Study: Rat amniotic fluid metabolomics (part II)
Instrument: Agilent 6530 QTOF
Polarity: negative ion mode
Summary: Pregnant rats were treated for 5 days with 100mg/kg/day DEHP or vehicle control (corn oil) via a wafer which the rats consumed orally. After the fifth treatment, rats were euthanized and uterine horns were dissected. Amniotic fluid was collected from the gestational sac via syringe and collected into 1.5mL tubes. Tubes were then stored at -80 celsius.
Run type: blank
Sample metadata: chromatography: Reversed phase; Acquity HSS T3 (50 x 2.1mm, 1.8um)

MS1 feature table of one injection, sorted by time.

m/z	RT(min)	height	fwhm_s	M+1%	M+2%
520.092	1.84	2.9e3	5	39	-
395.019	1.84	2.5e3	6	32	39
258.023	1.84	2.4e3	7	-	-
473.034	1.84	1.6e3	7	-	-
509.119	1.84	1.6e3	7	-	-
538.061	1.84	1.6e3	7	-	-
588.081	1.84	1.5e3	6	25	-
527.030	1.84	1.5e3	10	-	-
703.124	1.84	1.5e3	5	-	-
219.999	1.85	7.0e3	8	-	-
411.057	1.85	6.2e3	6	19	-
290.001	1.85	5.2e3	8	-	-
250.074	1.85	2.3e3	9	-	-
463.022	1.85	2.1e3	5	-	-
285.916	1.86	4.3e3	9	-	-
344.999	1.86	3.3e3	27	-	-
285.986	1.86	2.5e3	8	-	-
365.076	1.86	2.2e3	6	-	-
296.018	1.87	3.8e3	8	-	-
334.028	1.87	1.5e3	9	-	-
357.989	1.87	1.5e3	8	-	-
181.037	1.92	3.0e3	4	-	-
215.045	1.92	3.3e3	5	-	-
181.039	1.92	2.5e3	5	-	-
146.982	1.95	5.3e3	19	-	-
164.938	1.97	3.6e3	32	-	-
206.978	1.97	1.7e3	8	-	-
201.038	1.97	6.8e3	13	-	-
179.054	1.97	1.8e3	36	-	-
208.971	1.97	1.7e3	4	-	-
269.088	1.99	2.3e3	17	-	-
112.937	1.99	1.6e3	78	-	-
215.041	2.01	2.7e3	9	-	-
463.232	2.02	7.6e3	7	26	-
157.012	2.02	7.6e3	31	-	-
148.980	2.02	2.1e3	13	-	-
274.003	2.02	1.8e3	9	28	-
201.122	2.02	1.8e3	9	-	-
131.035	2.03	4.1e3	4	10	-
255.045	2.03	1.8e3	6	-	-
102.957	2.03	1.5e3	30	-	-
228.002	2.04	2.3e3	5	-	-
257.071	2.05	2.1e3	8	-	-
145.051	2.06	4.2e3	5	-	-
180.053	2.06	2.8e3	7	-	-
189.067	2.07	1.6e3	19	-	-
180.972	2.07	1.8e3	22	-	-
456.258	2.08	2.9e3	6	28	-
208.966	2.09	1.5e3	3	-	-
177.025	2.10	4.2e3	2	-	-
305.055	2.10	3.0e3	5	-	-
359.109	2.10	2.2e3	5	21	-
385.123	2.10	1.6e3	3	-	-
246.008	2.11	8.9e3	19	15	10
117.054	2.11	2.2e3	11	-	-
247.005	2.11	1.8e3	7	-	-
174.060	2.12	1.8e3	7	-	-
217.031	2.12	1.7e3	17	-	-
218.988	2.13	5.3e3	18	-	-
253.070	2.13	2.9e3	12	-	-
227.053	2.14	5.3e3	13	-	-
141.017	2.14	2.5e3	5	-	-
190.051	2.15	2.3e3	8	-	-
191.020	2.15	1.6e3	13	-	-
275.065	2.16	2.1e3	10	-	-
295.095	2.16	1.7e3	8	-	-
207.077	2.17	5.9e3	9	-	-
373.125	2.17	4.9e3	7	24	-
227.998	2.17	3.3e3	14	-	-
293.055	2.17	7.7e3	7	12	39
347.109	2.17	3.7e3	14	-	-
303.082	2.17	2.3e3	6	-	-
257.077	2.18	2.0e3	8	-	-
384.046	2.22	2.0e3	4	-	-
394.075	2.22	1.9e3	6	-	-
348.074	2.22	1.8e3	4	-	-
183.027	2.22	7.0e3	15	-	-
172.999	2.23	4.1e3	14	-	-
245.000	2.23	2.2e3	16	-	-
365.135	2.26	2.3e3	12	22	-
197.068	2.27	5.3e3	19	-	-
283.069	2.27	2.9e3	5	-	-
233.018	2.28	2.4e3	4	-	-
180.973	2.29	2.2e3	10	-	-
216.979	2.29	1.4e3	11	-	-
277.064	2.31	2.0e3	5	-	-
242.944	2.32	3.2e3	31	-	-
342.017	2.32	1.7e3	9	-	-
516.719	2.32	1.8e3	4	51	-
233.021	2.34	2.7e3	5	-	-
166.044	2.37	1.6e3	7	-	-
275.056	2.39	2.8e3	9	-	-
185.042	2.39	2.4e3	5	22	-
293.057	2.41	2.3e3	15	-	-
290.016	2.42	2.2e3	9	-	-
147.051	2.42	2.2e3	2	-	-
284.010	2.42	3.3e3	9	-	-
309.109	2.42	2.4e3	8	22	-
276.085	2.43	3.4e3	11	-	-
109.030	2.44	2.0e3	6	-	-
422.156	2.44	1.9e3	6	-	-
376.047	2.44	1.8e3	7	-	-
245.114	2.45	8.8e3	4	12	-
233.061	2.45	5.4e3	5	-	-
267.095	2.45	1.9e3	5	-	-
351.997	2.45	1.6e3	7	-	-
295.040	2.45	1.6e3	6	-	-
233.012	2.46	3.3e3	5	-	-
409.090	2.46	1.9e3	7	-	-
425.214	2.46	1.7e3	6	23	-
481.090	2.47	2.9e3	8	27	-
532.176	2.47	2.9e3	4	37	-
600.164	2.47	2.4e3	6	34	-
403.074	2.47	2.0e3	7	-	-
419.045	2.47	1.7e3	5	-	-
487.105	2.47	1.4e3	8	-	-
294.030	2.47	8.7e3	9	-	-
413.104	2.47	7.3e3	7	27	-
260.060	2.47	6.7e3	8	18	12
712.219	2.47	6.6e3	5	44	14
419.119	2.47	5.6e3	7	-	-
538.193	2.47	2.1e3	6	44	-
200.048	2.47	1.8e3	7	-	-
87.046	2.47	1.7e3	7	-	-
344.130	2.47	1.6e3	9	29	-
471.068	2.47	1.5e3	8	-	-
564.193	2.48	7.9e3	6	31	9
300.046	2.48	5.0e3	9	18	-
131.035	2.48	3.8e3	8	10	-
147.047	2.48	2.9e3	5	-	-
445.120	2.48	2.5e3	7	-	-
177.033	2.48	2.2e3	23	-	-
329.147	2.48	1.8e3	6	-	-
429.075	2.48	1.7e3	7	36	22
362.017	2.50	2.6e3	11	19	-
59.015	2.50	1.9e3	6	-	-
206.995	2.51	2.8e3	10	-	-
218.994	2.51	2.2e3	8	-	-
355.036	2.51	2.0e3	8	27	-
141.016	2.52	2.0e3	6	-	-
161.045	2.53	2.0e3	24	-	-
195.052	2.54	1.5e3	3	-	-
204.981	2.55	4.7e3	11	-	-
129.019	2.55	1.4e3	19	-	-
317.124	2.57	2.3e3	9	-	-
253.042	2.57	2.1e3	5	-	-
275.024	2.57	2.0e3	5	-	-
285.052	2.58	3.4e3	5	19	-
343.066	2.59	2.4e3	5	-	-
248.960	2.62	1.5e3	10	-	-
317.065	2.63	2.5e3	5	-	-
327.094	2.63	1.8e3	7	-	-
190.928	2.63	1.4e3	58	-	-
698.322	2.64	5.5e3	4	38	8
218.983	2.64	2.0e3	27	-	-
148.980	2.67	1.8e3	21	-	-
982.992	2.72	7.5e3	3	21	-
464.215	2.72	4.2e3	9	25	-
178.978	2.72	1.5e3	12	-	-
102.957	2.72	2.0e3	28	-	-
168.030	2.73	4.4e3	6	-	-
215.035	2.77	2.1e3	17	-	-
157.011	2.77	5.6e3	27	-	-
201.038	2.77	3.5e3	18	-	-
146.982	2.78	4.5e3	21	-	-
309.109	2.79	3.3e3	4	-	-
233.014	2.80	1.9e3	6	-	-
227.997	2.82	3.3e3	10	-	-
242.944	2.83	3.9e3	30	-	-
180.972	2.85	2.4e3	59	-	-
164.933	2.87	3.1e3	6	-	-
295.958	2.89	2.8e3	7	-	-
260.023	2.91	5.4e3	5	-	-
229.069	2.91	1.7e3	5	-	-
247.004	2.91	1.7e3	5	-	-
955.971	2.92	6.0e3	12	-	-
185.043	2.92	3.8e3	10	-	-
957.970	2.92	2.1e3	11	-	-
469.954	2.92	1.4e3	4	-	-
233.012	2.93	1.9e3	4	-	-
982.991	2.96	3.9e3	5	27	-
240.978	2.97	8.8e3	7	-	-
230.951	2.98	3.9e3	8	-	-
302.949	2.98	2.5e3	6	-	-
285.005	2.99	2.9e3	7	-	-
313.049	2.99	1.8e3	3	-	-
87.046	2.99	1.7e3	10	-	-
308.965	2.99	1.7e3	6	-	-
194.046	3.00	3.3e3	5	-	-
232.941	3.00	1.6e3	4	-	-
150.056	3.03	1.5e3	7	-	-
203.997	3.07	1.8e3	8	-	-
147.066	3.08	1.5e3	4	-	-
181.992	3.09	9.5e3	13	-	-
174.982	3.12	9.2e3	5	-	-
310.931	3.17	1.5e3	45	-	-
211.083	3.19	4.1e3	17	-	-
356.099	3.21	3.2e3	5	-	-
195.052	3.21	2.8e3	5	-	-
242.944	3.22	4.1e3	27	-	-
